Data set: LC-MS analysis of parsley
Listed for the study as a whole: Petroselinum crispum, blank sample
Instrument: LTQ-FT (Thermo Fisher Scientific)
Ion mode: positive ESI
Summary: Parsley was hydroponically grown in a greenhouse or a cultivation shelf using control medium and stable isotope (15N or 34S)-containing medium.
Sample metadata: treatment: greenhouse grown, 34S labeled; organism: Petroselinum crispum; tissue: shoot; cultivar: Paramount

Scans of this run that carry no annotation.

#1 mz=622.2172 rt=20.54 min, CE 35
strong (>30%): 586.6328 454.8284 322.7646 265.0159
medium (5-30%): 604.1694 585.4196 550.7700 454.0034 436.8203 396.7550 304.9597 255.0157 210.8981
weak (<5%): 473.1157

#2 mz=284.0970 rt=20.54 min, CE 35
strong (>30%): 248.9647
medium (5-30%): 266.1163 248.2269 230.8655 104.9174

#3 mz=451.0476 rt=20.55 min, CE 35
strong (>30%): 432.9800 391.0477 353.0715 181.9820
medium (5-30%): 391.8747 360.9371 318.1523 301.3519 289.0839 244.9933 183.0713 164.9490 151.9781 136.0260

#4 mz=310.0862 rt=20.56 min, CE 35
strong (>30%): 180.9907
medium (5-30%): 292.1299 234.9949 164.0061

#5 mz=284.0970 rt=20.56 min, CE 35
strong (>30%): 248.9783
medium (5-30%): 266.0220 248.2524 230.8421 104.8612
weak (<5%): 265.2538

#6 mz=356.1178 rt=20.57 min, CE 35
strong (>30%): 338.9075 338.1979 177.0177
medium (5-30%): 314.3531
weak (<5%): 337.4028 296.3392

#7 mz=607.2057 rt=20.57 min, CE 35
strong (>30%): 474.6923 325.1491 284.8610
medium (5-30%): 589.3102 547.0614 457.0530 418.3826 417.2385 416.4308 343.0296 322.8519 308.1043 231.0836 211.1250

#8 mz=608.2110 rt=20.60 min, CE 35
strong (>30%): 590.4047 589.6054 572.5823 476.0281 418.3323 400.3974 346.0948
medium (5-30%): 492.1319 479.3832 458.0279 457.3185 432.3351 325.2061 255.0300

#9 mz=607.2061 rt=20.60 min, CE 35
strong (>30%): 474.7444 457.0703 325.0528 322.6742 284.8936
medium (5-30%): 592.7398 589.1885 473.2250 418.8148 417.1125 386.8454 377.2552 342.8080 313.0222

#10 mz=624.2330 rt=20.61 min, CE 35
strong (>30%): 606.9020 606.1172 362.1101
medium (5-30%): 588.5330 474.5111 456.9142 426.9405 423.4406 417.2797 402.2104 343.8779 334.7176 285.1199 182.0964

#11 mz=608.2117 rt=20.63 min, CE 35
strong (>30%): 590.2833 571.9896 548.1529 478.9775 418.5110 382.2670 325.3199 201.9623
medium (5-30%): 562.1716 504.9897 421.9649 419.3147 343.0117 288.2227

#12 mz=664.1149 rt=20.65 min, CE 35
strong (>30%): 541.9496 524.0659
medium (5-30%): 232.1026

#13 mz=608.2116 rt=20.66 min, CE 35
strong (>30%): 591.5424 590.4913 571.7938 548.1347 492.2556 475.3629 437.6894 393.3179 310.3293 286.1535
medium (5-30%): 554.3708 536.5540 343.9947 249.2009

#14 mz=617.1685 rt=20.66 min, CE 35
strong (>30%): 310.1610 308.1003
medium (5-30%): 600.2104 599.4242 598.4608 597.7708 528.8322 500.5767 483.0777 439.1146 421.2288 181.1390
weak (<5%): 203.9472

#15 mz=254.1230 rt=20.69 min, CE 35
strong (>30%): 236.9251 236.1432 210.1572 207.9878
medium (5-30%): 226.1156 218.9763 217.9367 206.0984 163.0040 153.1193 147.9688 125.0605 123.8983 119.9812

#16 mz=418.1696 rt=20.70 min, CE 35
strong (>30%): 182.0501
medium (5-30%): 165.0265 146.9815 136.0705

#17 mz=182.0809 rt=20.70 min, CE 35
strong (>30%): 164.9612
medium (5-30%): 136.0057

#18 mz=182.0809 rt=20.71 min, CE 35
strong (>30%): 164.9724
medium (5-30%): 135.9987

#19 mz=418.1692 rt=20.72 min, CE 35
strong (>30%): 182.0164
medium (5-30%): 165.0049 136.0465

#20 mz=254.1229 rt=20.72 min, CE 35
strong (>30%): 236.8708 236.0176 210.0678
medium (5-30%): 226.1812 218.8957 208.1173 206.1306 176.1841 162.9368 152.9856 148.0928 124.0418

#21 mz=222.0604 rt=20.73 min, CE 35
strong (>30%): 186.7887
medium (5-30%): 203.9456 169.0210 112.9310

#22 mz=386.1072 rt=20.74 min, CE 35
strong (>30%): 182.0936
medium (5-30%): 165.0221

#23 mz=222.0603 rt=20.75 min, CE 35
strong (>30%): 186.8217
medium (5-30%): 203.9592 168.9367 113.0013

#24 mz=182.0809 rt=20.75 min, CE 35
strong (>30%): 164.9003
medium (5-30%): 136.0266

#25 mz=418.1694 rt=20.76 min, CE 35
strong (>30%): 182.0894
medium (5-30%): 164.9616 136.0597

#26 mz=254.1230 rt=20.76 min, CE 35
strong (>30%): 237.0376 236.1406 210.0017 153.0848
medium (5-30%): 219.0369 218.1277 208.0660 124.1361
weak (<5%): 147.9559

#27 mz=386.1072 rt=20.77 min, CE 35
strong (>30%): 182.0008
medium (5-30%): 164.9957 136.0737

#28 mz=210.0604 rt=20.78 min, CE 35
strong (>30%): 192.8572
weak (<5%): 174.9771

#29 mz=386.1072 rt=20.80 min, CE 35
strong (>30%): 182.0068
medium (5-30%): 165.0128 135.9969

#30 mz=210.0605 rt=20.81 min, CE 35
strong (>30%): 192.8555
medium (5-30%): 174.9835

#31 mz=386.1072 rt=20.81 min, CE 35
strong (>30%): 183.0941 181.9777
medium (5-30%): 166.0872 165.0490 135.9436
weak (<5%): 137.0777

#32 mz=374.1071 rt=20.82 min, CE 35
strong (>30%): 356.1600 212.0973 182.0607
medium (5-30%): 357.1936 329.3436 312.3712 301.9379 199.9626 194.1778 164.9667 160.0119
weak (<5%): 328.2246 217.2412

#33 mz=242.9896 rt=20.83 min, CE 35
strong (>30%): 201.8452
medium (5-30%): 226.2024 225.1613 224.0665 197.1639 195.9454
weak (<5%): 182.9970

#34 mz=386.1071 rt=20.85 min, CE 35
strong (>30%): 183.0392 182.0709
medium (5-30%): 165.9655 164.8749 137.0081 136.0219

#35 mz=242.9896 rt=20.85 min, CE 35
strong (>30%): 202.0125
medium (5-30%): 225.0689 224.0930 201.2430 197.1395 196.0894
weak (<5%): 226.0257

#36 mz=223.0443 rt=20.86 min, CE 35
strong (>30%): 207.0136 188.0167
medium (5-30%): 209.0560 205.9288 205.0557 195.1356 177.0975 169.9457 151.9939 113.8642
weak (<5%): 162.8719

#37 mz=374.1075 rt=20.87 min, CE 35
strong (>30%): 182.0710
medium (5-30%): 356.1194 212.1647 164.9892 135.9941

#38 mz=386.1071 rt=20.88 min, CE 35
strong (>30%): 183.0822 181.9653
medium (5-30%): 166.0867 164.9964
weak (<5%): 137.0711

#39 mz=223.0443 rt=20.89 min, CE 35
strong (>30%): 206.9992
medium (5-30%): 209.0369 205.7959 204.9120 195.0932 169.9918 162.9999 113.9195 112.9333
weak (<5%): 193.0689 152.0636

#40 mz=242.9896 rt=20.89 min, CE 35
strong (>30%): 201.9726
medium (5-30%): 225.0362 224.0524 219.8654 196.9639

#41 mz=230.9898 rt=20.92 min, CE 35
strong (>30%): 213.1685 212.0997 189.9454 143.0889 111.0108
medium (5-30%): 214.1283 203.0982 187.0529 185.0995 184.0579 171.1416 142.0951 140.1460 126.9445

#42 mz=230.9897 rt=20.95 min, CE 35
strong (>30%): 213.0552 212.0901 185.0237
medium (5-30%): 214.0733 203.0161 194.1415 189.9672 188.9350 186.1829 184.1108 170.9206 143.0256 142.0245 110.9637

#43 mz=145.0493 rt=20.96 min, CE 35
strong (>30%): 126.9165
medium (5-30%): 98.9348

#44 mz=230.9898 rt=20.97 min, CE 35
strong (>30%): 213.0926 212.0122
medium (5-30%): 214.1763 203.0054 195.1133 186.9696 186.1133 185.0972 170.9813 146.9389 142.9891 142.1350 127.0126 110.9623

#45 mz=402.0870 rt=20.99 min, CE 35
strong (>30%): 385.3177 384.4273 367.2405 366.1783 343.2384 313.9503 312.2705 300.1454 285.0870 240.0703 221.0737 204.8470 197.9639 187.1181

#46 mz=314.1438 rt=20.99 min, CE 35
strong (>30%): 218.0579 212.0398 134.9989
medium (5-30%): 278.8465 278.0924 226.8232 116.9476

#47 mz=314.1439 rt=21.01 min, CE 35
strong (>30%): 296.8592 296.1451 217.9252 134.9537
medium (5-30%): 278.9356 278.3151 211.9132 116.9875
weak (<5%): 304.9368

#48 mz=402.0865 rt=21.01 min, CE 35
strong (>30%): 385.9485 385.0999 384.1963 374.2498 366.7135 340.8514 338.3069 315.8703 269.9020 249.8444 240.1517 205.1607 198.1997
medium (5-30%): 133.8933

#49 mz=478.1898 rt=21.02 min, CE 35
strong (>30%): 182.0255
medium (5-30%): 460.0673 165.0069

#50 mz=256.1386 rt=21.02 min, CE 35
strong (>30%): 155.0627
medium (5-30%): 238.9738 211.9979 113.9749 99.0500 96.9169
weak (<5%): 238.1571

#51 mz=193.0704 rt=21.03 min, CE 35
strong (>30%): 174.8772 146.8691
medium (5-30%): 157.0224

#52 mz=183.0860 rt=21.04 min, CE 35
strong (>30%): 165.9883 164.9755 146.9881
medium (5-30%): 141.9461 137.0823 128.9989

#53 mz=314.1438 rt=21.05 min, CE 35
strong (>30%): 134.9598
medium (5-30%): 295.7196 295.1186 278.9895 278.2233 217.8858 212.0617 116.8422

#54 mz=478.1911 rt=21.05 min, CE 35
strong (>30%): 182.0057
medium (5-30%): 165.0118
weak (<5%): 460.0188 147.0056

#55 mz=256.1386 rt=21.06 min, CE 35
strong (>30%): 155.0453
medium (5-30%): 239.0216 113.9854 98.9853 97.0119
weak (<5%): 212.1259

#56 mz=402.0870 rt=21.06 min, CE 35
strong (>30%): 385.0206 384.2255 366.9662 355.2981 342.8266 337.2086 183.0226 120.1201
medium (5-30%): 348.9243 312.1981 309.9365 308.6884 306.0554 304.3550

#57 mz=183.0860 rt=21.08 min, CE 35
strong (>30%): 166.0791 164.9806 147.0287
medium (5-30%): 141.8885 137.0067 128.9653
weak (<5%): 135.9687

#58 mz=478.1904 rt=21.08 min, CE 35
strong (>30%): 181.9834
medium (5-30%): 164.8763

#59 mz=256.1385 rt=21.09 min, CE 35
strong (>30%): 155.1115
medium (5-30%): 239.0322 113.9719 99.0038 96.9836
weak (<5%): 212.0752

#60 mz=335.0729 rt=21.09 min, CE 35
strong (>30%): 317.1332 291.1224 186.9813 172.9897
medium (5-30%): 316.2754 306.1298 289.9027 289.0078 276.1408 244.9750 215.0983 203.8549 129.9686 123.1246

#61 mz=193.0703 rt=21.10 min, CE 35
strong (>30%): 174.9019 146.8898
medium (5-30%): 165.0609 156.8926 129.0550

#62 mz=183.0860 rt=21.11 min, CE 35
strong (>30%): 166.0122 164.9291 147.0419
medium (5-30%): 141.9566 137.0472 135.9531 128.9372

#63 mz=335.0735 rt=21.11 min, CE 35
strong (>30%): 317.1948 288.9680 275.9683 204.0206 172.9659 172.1078
medium (5-30%): 305.2731 291.1606 290.1720 245.0877 238.8356 231.0042 222.2224 174.1253

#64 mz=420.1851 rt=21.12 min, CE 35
strong (>30%): 182.0558
medium (5-30%): 165.0558 135.9026

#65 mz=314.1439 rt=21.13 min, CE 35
strong (>30%): 297.7852 297.0007 279.2776 136.0079 134.9423
medium (5-30%): 300.2184 295.9880 286.3484 271.0427 269.1324 218.8753 218.0572 212.0413 177.0189

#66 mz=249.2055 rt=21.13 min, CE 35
strong (>30%): 231.0001 173.1681 114.9154
medium (5-30%): 221.1055 204.1216 203.1298 193.0776 174.9257 116.8876 100.9636

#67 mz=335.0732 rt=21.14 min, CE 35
strong (>30%): 317.1047 261.1414 206.1168 204.0869 173.1765
medium (5-30%): 316.2282 299.6713 298.8396 289.0205 277.1353 259.9805 201.0462 186.7815 129.9126

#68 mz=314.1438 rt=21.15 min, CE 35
strong (>30%): 297.9741 297.1569 296.2769 135.9707 135.0059
medium (5-30%): 306.2828 287.1953 286.2523 279.0801 274.0589 271.0398 269.1044 176.9229 116.9012

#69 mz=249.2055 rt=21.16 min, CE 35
strong (>30%): 231.0800 173.0895 114.9318
medium (5-30%): 207.0926 204.0937 202.9853 193.0489 175.0498 116.9418 100.9557
weak (<5%): 132.8834

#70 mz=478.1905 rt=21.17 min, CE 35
strong (>30%): 183.0131 182.0121
medium (5-30%): 461.1644 166.0394 164.9887 148.0504 147.0938
weak (<5%): 136.9915

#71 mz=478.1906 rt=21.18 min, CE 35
strong (>30%): 183.0138 182.0015
medium (5-30%): 165.9842 164.9859

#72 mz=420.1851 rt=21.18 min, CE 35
strong (>30%): 182.0547
medium (5-30%): 165.0083 135.9288
weak (<5%): 401.8967

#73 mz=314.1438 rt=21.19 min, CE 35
strong (>30%): 297.8730 297.2558 135.0013
medium (5-30%): 300.2178 286.9767 286.3355 279.7994 273.9357 273.0474 271.2071 269.0115 251.1241 233.0918 135.9833

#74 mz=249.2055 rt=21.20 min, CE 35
strong (>30%): 172.9088 114.9172
medium (5-30%): 230.9644 204.1779 174.9589 116.9247
weak (<5%): 203.2323 100.9005

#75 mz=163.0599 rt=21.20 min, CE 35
strong (>30%): 144.9138 116.9674
medium (5-30%): 134.9862 126.9853 120.8796 106.9342 102.9481 89.0020 84.9507

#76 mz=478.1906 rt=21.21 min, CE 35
strong (>30%): 183.1238 182.0161
medium (5-30%): 460.8489 166.0210 165.0024

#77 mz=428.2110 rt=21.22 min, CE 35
strong (>30%): 410.0312 132.0660
medium (5-30%): 384.0129 321.9739
weak (<5%): 368.0727 347.9408 247.2240

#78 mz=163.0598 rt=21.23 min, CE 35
strong (>30%): 144.9715 116.8924
medium (5-30%): 134.9999 126.9881 106.8979 102.8664 84.8805
weak (<5%): 121.0909

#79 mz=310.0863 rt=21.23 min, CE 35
strong (>30%): 180.9750
medium (5-30%): 292.0280 235.0271 163.9868

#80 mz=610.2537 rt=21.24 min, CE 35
strong (>30%): 594.3383 593.0228 429.0709 355.0162 281.0243 182.1593
medium (5-30%): 565.5880 555.7543 479.9518 478.2192 466.3635 461.3654 301.3452 261.1060

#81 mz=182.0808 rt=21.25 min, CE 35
strong (>30%): 164.9657
medium (5-30%): 136.0931

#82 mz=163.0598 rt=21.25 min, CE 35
strong (>30%): 144.9858 134.8945 116.9116
medium (5-30%): 126.9148 121.0062 106.9853 102.9794 88.9663 84.9081

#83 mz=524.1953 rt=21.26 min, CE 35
strong (>30%): 181.9691
medium (5-30%): 164.9997

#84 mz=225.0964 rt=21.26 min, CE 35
strong (>30%): 207.0349
medium (5-30%): 208.9723 179.0676 118.9874
weak (<5%): 208.0828 160.8815

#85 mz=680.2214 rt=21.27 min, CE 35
strong (>30%): 662.7358 645.1497 529.8024 454.9471 362.8526 340.8558 306.9760 299.0265 286.9684
medium (5-30%): 644.3317 472.1501 470.8533 453.5013 351.1021

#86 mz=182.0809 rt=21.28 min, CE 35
strong (>30%): 164.9755
medium (5-30%): 136.0188

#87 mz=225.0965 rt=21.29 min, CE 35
strong (>30%): 206.9372
medium (5-30%): 209.0770 208.0544 120.8363 118.9980
weak (<5%): 189.0629 183.9858 86.9060

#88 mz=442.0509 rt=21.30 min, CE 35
strong (>30%): 423.8988 369.9431 350.0703 244.0089 131.9274
medium (5-30%): 397.0411 376.3721 350.7802 340.1320 298.2216 253.2176 226.0145 205.1134 164.9633

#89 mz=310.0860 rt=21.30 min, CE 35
strong (>30%): 180.9509
medium (5-30%): 291.9967 235.1155 163.9230

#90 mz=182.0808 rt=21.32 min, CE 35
strong (>30%): 164.9525
medium (5-30%): 135.9910

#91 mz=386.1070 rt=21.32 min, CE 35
strong (>30%): 182.0929
medium (5-30%): 368.2611 165.0146 135.9934
